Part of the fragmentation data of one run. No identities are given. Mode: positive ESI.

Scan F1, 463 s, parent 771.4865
771.4879 → 999
740.3804 → 51
526.1678 → 49
669.6613 → 44

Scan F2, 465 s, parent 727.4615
727.4593 → 999
642.3322 → 16
635.8297 → 16
652.5566 → 15
495.2995 → 14
599.2339 → 14
421.2246 → 9
641.3467 → 9

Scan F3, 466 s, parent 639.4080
639.4066 → 999
553.2976 → 17
214.1149 → 13
446.8592 → 13
410.8365 → 12
375.2109 → 11
331.1859 → 10
555.3039 → 10
155.0630 → 9
252.0707 → 9
574.7664 → 9
624.5318 → 9
430.8473 → 9
376.1930 → 9
227.1339 → 8
567.4350 → 8
141.0514 → 8
186.0906 → 8
392.2051 → 8
442.4444 → 8
568.3334 → 8
578.7512 → 8
579.9575 → 8
428.8412 → 7
456.8105 → 7
287.1469 → 7
395.2115 → 6
630.7277 → 6
243.1189 → 6
199.0944 → 5
213.1118 → 5
271.1483 → 5
393.8250 → 5
634.6996 → 5
303.1400 → 5

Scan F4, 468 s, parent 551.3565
551.3544 → 999
186.0894 → 68
303.1296 → 48
199.0929 → 45
465.2397 → 38
415.4825 → 30
507.6531 → 29
285.2816 → 28
461.2611 → 25
171.0636 → 24
287.1455 → 20
214.1200 → 19

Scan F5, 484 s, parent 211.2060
131.0012 → 999
149.0126 → 405
211.2038 → 318
180.1081 → 264
198.1168 → 264
184.9627 → 146
112.9914 → 144
133.9813 → 144
175.9578 → 142
137.1380 → 139
189.1136 → 129
132.0093 → 121
98.9765 → 106
123.1166 → 106
117.9653 → 93
193.9653 → 87
143.9811 → 85
173.9325 → 82
184.1064 → 81
196.9681 → 81
88.9552 → 80
104.9699 → 78
142.9859 → 78
175.1174 → 78
121.9314 → 77
124.9962 → 77
114.9949 → 76
134.0273 → 76
157.9491 → 76
176.9558 → 69
172.0243 → 61
166.9486 → 58
100.9915 → 53
183.1029 → 50

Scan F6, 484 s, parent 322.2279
322.2254 → 999
285.1765 → 202
131.0015 → 168
112.0237 → 131
295.0689 → 112
149.0105 → 106
303.1831 → 99
270.9204 → 88
198.1141 → 78
291.9054 → 78
292.9128 → 74
217.1310 → 73
286.0648 → 72
247.0794 → 71
253.1298 → 71
267.1628 → 68
224.9026 → 67
286.1837 → 61
299.8981 → 56
279.2325 → 54
298.9252 → 51
285.2435 → 50
234.8969 → 48
211.2076 → 46
223.0433 → 46
268.1649 → 44

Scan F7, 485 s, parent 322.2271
322.2249 → 999
303.1895 → 223
267.1561 → 125
285.1761 → 121
217.1246 → 117
130.9999 → 108
290.8934 → 105
121.0306 → 96
310.1078 → 94
214.9061 → 87
244.8645 → 87
280.1188 → 83
210.1342 → 82
279.2390 → 82
300.0626 → 81
130.0898 → 77
306.8908 → 77
312.2231 → 77
171.9633 → 76
109.1000 → 73
197.9176 → 70
149.0151 → 68
297.8943 → 66
282.8981 → 62
223.0460 → 59
241.9374 → 55
298.9218 → 51
230.9257 → 49

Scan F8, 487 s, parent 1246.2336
325.2353 → 999
944.0089 → 210
326.2367 → 203
183.1552 → 68
327.2386 → 57
944.9670 → 53
945.9742 → 51
981.0015 → 50

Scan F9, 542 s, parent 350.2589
350.2584 → 999
112.0282 → 262
231.1453 → 171
223.0493 → 124
313.2041 → 118
331.2165 → 101
131.0023 → 96
295.1926 → 71
332.2193 → 36
224.0509 → 25
314.2093 → 23
232.1402 → 21
112.9937 → 21
296.1997 → 20
114.0225 → 15
93.0241 → 14
233.1395 → 14
346.1282 → 14
103.0211 → 13
241.0551 → 13
307.2918 → 13
328.2285 → 12
149.0136 → 11
167.0214 → 11
276.9207 → 11
302.8870 → 10
309.0737 → 10
320.8988 → 10

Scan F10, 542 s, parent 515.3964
350.2575 → 999
350.7605 → 458
515.3958 → 192
112.0286 → 191
351.2617 → 154
223.0487 → 136
313.2047 → 96
351.7627 → 81
231.1441 → 78
387.2425 → 62
331.2137 → 60
121.0329 → 40
149.0128 → 36
131.0003 → 34
295.1982 → 33
388.2467 → 33
369.2379 → 28
389.2641 → 26
405.2438 → 26
352.2565 → 25
332.2234 → 24
233.1414 → 24
232.1512 → 23
350.2072 → 22
351.2155 → 22
336.2143 → 22
352.7551 → 22
202.9495 → 21
378.2215 → 21
224.0638 → 21
122.0348 → 21
269.9450 → 21

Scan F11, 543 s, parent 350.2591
350.2588 → 999
112.0280 → 497
131.0009 → 240
223.0499 → 195
331.2156 → 181
313.2039 → 150
295.1937 → 133
149.0128 → 128
231.1433 → 95
332.2174 → 59
224.0503 → 37
241.0606 → 35
296.1973 → 31
112.9929 → 31
103.0225 → 30
113.0302 → 29
121.0344 → 22
314.2115 → 17
315.2032 → 16
239.2369 → 16
95.0844 → 14
226.0526 → 14
348.2663 → 14
329.7514 → 13
225.0501 → 13
317.1933 → 12
310.9982 → 12
66.0693 → 12
97.0241 → 12
76.0670 → 12
114.0247 → 11
181.9914 → 11
216.2083 → 11
100.9905 → 11
223.0936 → 11
334.6555 → 11

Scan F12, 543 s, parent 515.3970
350.2593 → 999
350.7594 → 391
351.2605 → 233
515.3967 → 200
112.0275 → 184
231.1428 → 182
223.0490 → 129
387.2385 → 88
331.2134 → 75
313.2038 → 60
113.0301 → 55
352.2589 → 55
121.0321 → 53
295.1896 → 50
350.0801 → 48
131.0007 → 46
351.7545 → 42
388.2475 → 40
352.7619 → 36
309.9225 → 35
353.0890 → 31
426.7254 → 31
468.2009 → 30
352.2143 → 30
349.7450 → 29
467.6889 → 29
476.5079 → 29
117.9612 → 29
332.2140 → 29
387.0519 → 29
477.8503 → 29
413.0945 → 28
488.8021 → 28
408.9305 → 24
402.8423 → 24
450.8564 → 23

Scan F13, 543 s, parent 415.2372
415.2356 → 999
331.2145 → 840
313.2049 → 757
295.1943 → 439
369.2279 → 354
387.2402 → 343
332.2173 → 193
314.2079 → 171
296.1982 → 155
297.2043 → 95
370.2299 → 94
149.0150 → 86
362.3945 → 72
393.2574 → 70
381.7181 → 66
374.7103 → 64
313.7159 → 63
352.2151 → 59
125.1298 → 57
392.0367 → 57
333.2148 → 48
388.2379 → 47
354.2768 → 46
177.0073 → 42
413.3225 → 42
369.7313 → 40
381.2191 → 40
405.2624 → 40
112.9868 → 38

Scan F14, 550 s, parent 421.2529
353.2662 → 999
335.2036 → 150
354.2742 → 140
377.2422 → 85
331.2069 → 84
353.1825 → 70
419.2849 → 64
380.7010 → 63
109.1013 → 60
318.2109 → 48
301.1866 → 40
418.3698 → 40

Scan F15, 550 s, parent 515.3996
350.2592 → 999
350.7607 → 440
515.3966 → 246
231.1428 → 149
387.2427 → 101
351.2605 → 85
112.0278 → 74
223.0492 → 72
331.2155 → 70
313.2055 → 65
295.1949 → 63
131.0017 → 47
388.2436 → 33
405.2543 → 32
352.2531 → 28
314.2083 → 26
240.1473 → 26
351.7617 → 24
359.2616 → 22

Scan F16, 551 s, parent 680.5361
353.2688 → 999
350.2605 → 622
515.3991 → 519
515.9003 → 410
350.7616 → 305
354.2707 → 170
516.4008 → 140
231.1442 → 132
351.2617 → 81
387.2433 → 41
516.9015 → 36

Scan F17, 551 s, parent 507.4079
342.2692 → 999
342.7716 → 540
343.2706 → 472
371.2628 → 295
372.2659 → 217
207.0723 → 201
389.2742 → 200
507.4101 → 130
104.0406 → 117
415.2331 → 96
390.2646 → 88
297.2276 → 84
343.7713 → 80
239.2373 → 79
331.2133 → 75
213.1084 → 66
189.0608 → 64
161.0485 → 62
240.2458 → 59
345.2815 → 59
133.0370 → 58
173.0403 → 58
313.2754 → 58
391.2751 → 58
333.2516 → 57
372.0013 → 57
208.0756 → 52
159.0598 → 51
223.1537 → 50
257.2518 → 50
313.1988 → 49
331.2831 → 49
165.1642 → 45
209.0657 → 44
315.2335 → 44
335.2532 → 44

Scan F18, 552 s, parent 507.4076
342.2677 → 999
342.7717 → 443
343.2680 → 330
371.2646 → 251
389.2737 → 162
207.0722 → 124
372.2649 → 115
415.2448 → 91
507.4055 → 78
343.7705 → 70
95.0859 → 65
373.2670 → 63
344.3031 → 58
239.2314 → 55
313.2724 → 55
314.2721 → 55
315.2388 → 52
105.0313 → 49
133.0623 → 46
189.0615 → 45
104.0410 → 42
257.2506 → 41
223.1568 → 40
125.9769 → 37
342.6725 → 37
333.2488 → 35
149.1306 → 34
297.2258 → 34
353.2689 → 32
115.0234 → 31
372.3261 → 30
429.3017 → 30
505.2005 → 29
505.3517 → 28
159.0472 → 27

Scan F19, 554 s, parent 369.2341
350.2592 → 999
350.7604 → 464
351.2609 → 170
313.2069 → 119
331.2162 → 107
223.0491 → 86
295.1958 → 82
112.0285 → 72
131.0015 → 52
231.1437 → 45
149.0112 → 37
359.2649 → 29
332.2208 → 27
314.2095 → 25

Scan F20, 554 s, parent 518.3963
350.2591 → 999
350.7602 → 593
515.3972 → 188
515.8993 → 165
351.2608 → 163
231.1439 → 135
223.0483 → 121
331.2152 → 105
387.2439 → 89
516.4003 → 85
313.2057 → 77
112.0282 → 76
352.2560 → 68
295.1965 → 55
131.0021 → 53
314.2076 → 42
405.2496 → 37
351.7627 → 37
359.2617 → 30
313.2739 → 30
240.1496 → 24
388.2463 → 24
359.7631 → 23

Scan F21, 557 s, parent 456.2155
415.2384 → 999
331.2161 → 719
313.2042 → 635
295.1959 → 601
416.2434 → 406
433.2464 → 303
296.1924 → 151
332.2137 → 144
314.2103 → 119
349.2270 → 102
434.2452 → 76
167.0184 → 71
417.2437 → 70
243.1344 → 67
370.2403 → 67
350.2518 → 61
371.6598 → 59
435.2113 → 55
315.2129 → 53
174.1504 → 52
414.8463 → 52
422.3491 → 51
342.2652 → 49
416.2932 → 48
369.2313 → 46
149.0187 → 44
131.0012 → 40
333.2184 → 40
357.2312 → 37
415.3746 → 34
392.8725 → 33

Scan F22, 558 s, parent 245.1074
203.1300 → 999
194.1237 → 964
212.1360 → 817
131.0011 → 459
149.0113 → 305
185.1193 → 201
195.1270 → 115
239.2345 → 92
167.0250 → 77
203.2401 → 66
240.2391 → 65
112.9910 → 60
215.1390 → 52
214.1303 → 46
221.2248 → 44
186.1261 → 35
100.9917 → 34
194.2476 → 33
75.8745 → 31
193.1409 → 31
95.0892 → 30
200.2174 → 30
212.0951 → 30
98.9745 → 29
206.1325 → 29
213.1388 → 29
203.1754 → 29
203.2114 → 29
204.1334 → 28
221.1492 → 28
150.0121 → 26
224.1457 → 26
151.1494 → 24
221.9249 → 23
211.8318 → 22
109.0967 → 21

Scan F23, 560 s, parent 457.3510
331.2147 → 999
313.2050 → 877
415.2373 → 633
295.1934 → 443
457.3491 → 286
332.2188 → 268
416.2368 → 161
433.2452 → 153
314.2107 → 135
296.2011 → 105
369.2342 → 105
162.9750 → 105
112.9907 → 93
369.7306 → 85
434.2562 → 81
417.2486 → 72
315.2185 → 69
387.2347 → 67
349.2339 → 64
241.9269 → 63
370.2394 → 63
420.8430 → 63
178.0113 → 59
307.9026 → 59
419.2419 → 59
141.9911 → 55
261.0862 → 55
300.0839 → 54
361.2482 → 52
177.0076 → 51
313.0213 → 45
333.2119 → 45
339.2497 → 42
420.2536 → 39
418.2299 → 38
316.2716 → 36

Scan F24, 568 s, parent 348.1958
348.1943 → 999
219.1755 → 320
335.1530 → 315
317.1420 → 138
220.1790 → 112
203.1401 → 66
220.9332 → 48
336.1575 → 48
175.0282 → 47
314.3036 → 44
227.1138 → 42
218.1017 → 40
149.8846 → 40
261.0786 → 40
262.9204 → 38
337.1532 → 38
330.3893 → 36
318.1395 → 36
204.1529 → 34
193.0364 → 31
302.8930 → 31
297.0972 → 28
234.9070 → 26
279.0916 → 26
329.8882 → 26

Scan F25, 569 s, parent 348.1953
219.1742 → 999
348.1955 → 958
335.1533 → 691
220.1770 → 498
317.1457 → 392
203.1420 → 304
320.8981 → 101
321.8953 → 94
313.1060 → 86
299.8972 → 84
337.1585 → 84
119.0819 → 78
297.0939 → 77
302.8868 → 71
127.0064 → 69
336.1511 → 68
273.1434 → 66
211.0463 → 58
307.2535 → 57
310.9070 → 56
286.8996 → 52
305.9511 → 50
318.1467 → 50
141.9767 → 49
236.1153 → 48
329.8941 → 48
331.8094 → 48
264.9071 → 46
261.0749 → 42
145.0119 → 41
327.8759 → 41
193.0390 → 40
231.1571 → 38
199.0295 → 37
217.0300 → 37
175.0281 → 36

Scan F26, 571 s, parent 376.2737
376.2742 → 999
321.2083 → 140
352.9174 → 134
339.2191 → 130
109.1159 → 123
112.0300 → 117
274.3413 → 112
322.2272 → 112
353.7547 → 110
225.1447 → 108
308.9084 → 104
223.0475 → 93
326.9270 → 84
342.8631 → 84
339.2886 → 78
357.2332 → 76

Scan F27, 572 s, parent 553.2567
553.2574 → 999
419.1848 → 100
551.3576 → 50
455.6908 → 32
477.8116 → 31
471.3132 → 31
539.3001 → 30
112.0289 → 29
513.9777 → 29
550.4145 → 28
420.1747 → 25
241.0843 → 23
376.7798 → 23
353.2632 → 22
551.1958 → 22
376.2778 → 21

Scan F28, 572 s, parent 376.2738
376.2703 → 999
339.2182 → 509
357.2395 → 381
308.9153 → 319
321.2077 → 315
357.7485 → 264
361.0596 → 257
334.1794 → 233
355.8712 → 233
176.9118 → 229
336.8844 → 210
130.9994 → 183

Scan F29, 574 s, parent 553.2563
553.2573 → 999
419.1817 → 116
285.1151 → 45
321.2194 → 30
420.1852 → 30
405.1741 → 27
376.2743 → 25
327.8802 → 23
330.8795 → 20
371.2656 → 20
341.2423 → 19
112.0279 → 17
340.2190 → 14
551.3518 → 14
438.8087 → 13

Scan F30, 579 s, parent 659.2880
659.2867 → 999
391.1651 → 33
371.2422 → 15
563.8087 → 15
495.2635 → 14
482.8189 → 14
147.1155 → 13
393.1794 → 13
590.7652 → 13
628.4041 → 13
641.1370 → 13
392.1697 → 13
267.1181 → 12
460.8093 → 10
638.3034 → 10
439.2003 → 9

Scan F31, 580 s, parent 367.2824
367.2802 → 999
364.7745 → 168
365.2682 → 141
364.2776 → 77
133.0783 → 68
273.1763 → 55
230.9392 → 54
262.8401 → 54
365.1462 → 52
311.2227 → 50
327.2408 → 40
345.2324 → 34

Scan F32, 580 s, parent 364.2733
364.2745 → 999
345.2325 → 204
327.2225 → 200
309.2037 → 169
189.9731 → 141
112.0279 → 134
226.9510 → 99
313.2503 → 90
307.2054 → 87
171.7861 → 84
314.0287 → 80
127.0301 → 75
238.1444 → 69
310.2046 → 69
131.0036 → 56
362.1845 → 56
223.0511 → 54
147.1200 → 52

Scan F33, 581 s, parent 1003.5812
659.2867 → 999
660.2904 → 493
367.2823 → 167
661.2904 → 114
1003.5723 → 64
659.7868 → 47
147.1185 → 44
828.9318 → 29
665.7837 → 28
368.2902 → 27
721.2601 → 24
662.3029 → 23
677.2988 → 22
828.4250 → 20

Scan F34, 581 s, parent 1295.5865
659.2873 → 999
660.2875 → 403
1295.5778 → 205
661.2922 → 132
978.4219 → 30
977.9291 → 27
677.2965 → 25

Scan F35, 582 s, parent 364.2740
364.2740 → 999
327.2213 → 259
238.1521 → 174
309.2113 → 120
149.0135 → 108
345.2354 → 93
320.3931 → 75
361.3008 → 74
323.2292 → 68
131.0045 → 63
212.9165 → 55
362.2416 → 54
223.0428 → 51
300.8878 → 49

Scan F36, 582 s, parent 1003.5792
659.2850 → 999
660.2913 → 251
367.2871 → 117
661.2896 → 112
1003.5785 → 79
828.9111 → 46
685.4535 → 43
828.4431 → 42
660.1838 → 39
368.2815 → 37
1001.5618 → 33
665.2777 → 31
950.8453 → 27
677.2943 → 25
147.1163 → 24
659.8040 → 22

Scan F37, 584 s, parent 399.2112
399.2105 → 999
147.1181 → 472
374.1469 → 195
365.1461 → 185
376.6508 → 134
356.1407 → 120
385.6621 → 119
161.1323 → 102
305.0504 → 91
118.9198 → 89
368.1502 → 74
290.9013 → 70
222.1435 → 69
254.8730 → 69
253.9088 → 66
347.1297 → 65
377.1634 → 65
369.2901 → 63
385.0205 → 63
328.0683 → 62
154.9435 → 59
366.7885 → 58
148.1243 → 57
358.8419 → 57
367.0023 → 57
202.1311 → 55
365.0970 → 55
287.0296 → 54
356.2956 → 54
368.2354 → 53
332.8989 → 52
374.9769 → 51
338.1317 → 50
119.0864 → 47
392.9734 → 47
281.2100 → 46

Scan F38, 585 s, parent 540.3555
540.3542 → 999
507.4999 → 218
458.7948 → 121
498.4923 → 117
345.2262 → 107
147.1161 → 106
464.8977 → 95
506.4489 → 88
496.2806 → 82
532.5644 → 80
480.7500 → 78
480.4957 → 77
404.4803 → 75
537.4004 → 73
519.0170 → 63
505.8191 → 60
510.0172 → 60
537.8501 → 55
538.3424 → 52

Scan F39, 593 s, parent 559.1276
559.1308 → 999
301.2108 → 422
302.2108 → 204
105.0719 → 90
108.8832 → 83
258.8797 → 83
300.8936 → 79
141.8132 → 78
294.9929 → 78

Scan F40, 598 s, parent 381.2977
381.2975 → 999
331.2151 → 150
313.2059 → 118
295.1936 → 110
112.0299 → 88
131.0008 → 86
341.2410 → 78
378.7892 → 69
359.2468 → 60
332.2196 → 59
314.2098 → 58
379.2907 → 53
378.2868 → 51
373.2986 → 47
246.1631 → 39
114.0203 → 38
245.1592 → 38
224.0506 → 36
349.2231 → 34
149.0120 → 32
210.9798 → 30
360.2496 → 28
323.2281 → 28
185.8972 → 25
295.7310 → 23
85.9186 → 22
199.9547 → 22
373.2025 → 22
95.0903 → 21
247.1496 → 21
223.0523 → 20
324.2260 → 20
296.1976 → 19
314.0450 → 19
333.2146 → 19
350.2731 → 19

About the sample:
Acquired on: maXis
Sample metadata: time: month 3 (visit 3); clinical group: chronic periodontitis; method: C18 reversed-phase UPLC, maXis Q-TOF, positive ESI
Title: Periodontitis
